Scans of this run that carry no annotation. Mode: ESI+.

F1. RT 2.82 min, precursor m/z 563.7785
```
70.0672/7
130.0483/8
147.0751/28
179.1216/8
181.0969/9
227.1012/7
244.1296/100
245.1307/12
280.1654/9
377.2220/13
```

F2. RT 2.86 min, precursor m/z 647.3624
```
142.1228/100
243.1721/14
244.1304/16
271.1644/21
340.1863/19
441.2337/24
459.2431/16
512.2708/18
530.2798/13
647.3597/16
```

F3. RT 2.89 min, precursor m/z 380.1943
```
130.0503/38
147.0742/19
200.1510/11
213.0868/12
227.1133/18
255.1088/11
272.1347/100
273.1382/17
315.1762/54
375.1805/28
```

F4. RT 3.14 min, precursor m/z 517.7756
```
70.0664/14
136.0753/13
147.0777/35
154.1212/13
227.1024/11
244.1291/100
245.1317/12
246.1328/27
315.1928/16
495.2805/14
```

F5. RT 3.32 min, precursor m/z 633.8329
```
130.0493/5
147.0749/22
227.1057/14
244.1296/100
245.1310/15
628.3835/5
```

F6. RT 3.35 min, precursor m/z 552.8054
```
70.0669/5
147.0759/27
181.1314/6
209.1283/10
227.1026/9
244.1286/100
245.1318/16
246.1336/10
371.1839/4
389.1918/4
```

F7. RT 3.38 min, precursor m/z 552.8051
```
70.0658/4
130.0494/6
147.0767/29
181.1326/4
209.1293/7
227.1029/7
244.1296/100
245.1333/14
246.1325/14
310.2058/4
```

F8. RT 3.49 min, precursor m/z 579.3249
```
70.0668/4
129.1039/3
130.0491/4
147.0771/22
227.1046/8
244.1291/100
245.1301/11
324.1208/3
390.2237/3
452.2102/3
```

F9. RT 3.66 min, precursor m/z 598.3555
```
86.0974/6
129.1010/3
130.0501/5
147.0753/30
173.1317/3
227.1017/10
244.1285/100
245.1300/11
416.2088/4
544.3016/4
```

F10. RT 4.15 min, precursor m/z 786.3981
```
136.0751/32
217.1345/100
243.1086/63
244.1276/63
245.1297/50
261.1229/32
390.1774/54
543.3149/33
640.3653/72
656.3418/41
```

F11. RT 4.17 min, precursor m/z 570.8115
```
226.1185/30
229.1543/100
230.1564/16
281.1497/16
299.1614/11
312.1666/11
326.2069/87
327.2110/23
340.1620/59
453.2462/18
```

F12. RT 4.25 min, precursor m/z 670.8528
```
136.0755/24
173.1281/58
201.1227/100
217.1320/23
270.1204/36
300.1913/55
337.2201/17
365.2169/16
634.3314/64
635.3259/21
```

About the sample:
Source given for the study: food metagenome
MS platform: maXis
Extract: ethanol-water (9:1)
Method: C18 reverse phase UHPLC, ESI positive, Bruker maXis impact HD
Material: beverage
Setting: liquid
Food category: beverage_nonalcoholic
Dataset: GFOP - Food - Beverage - Data set 1
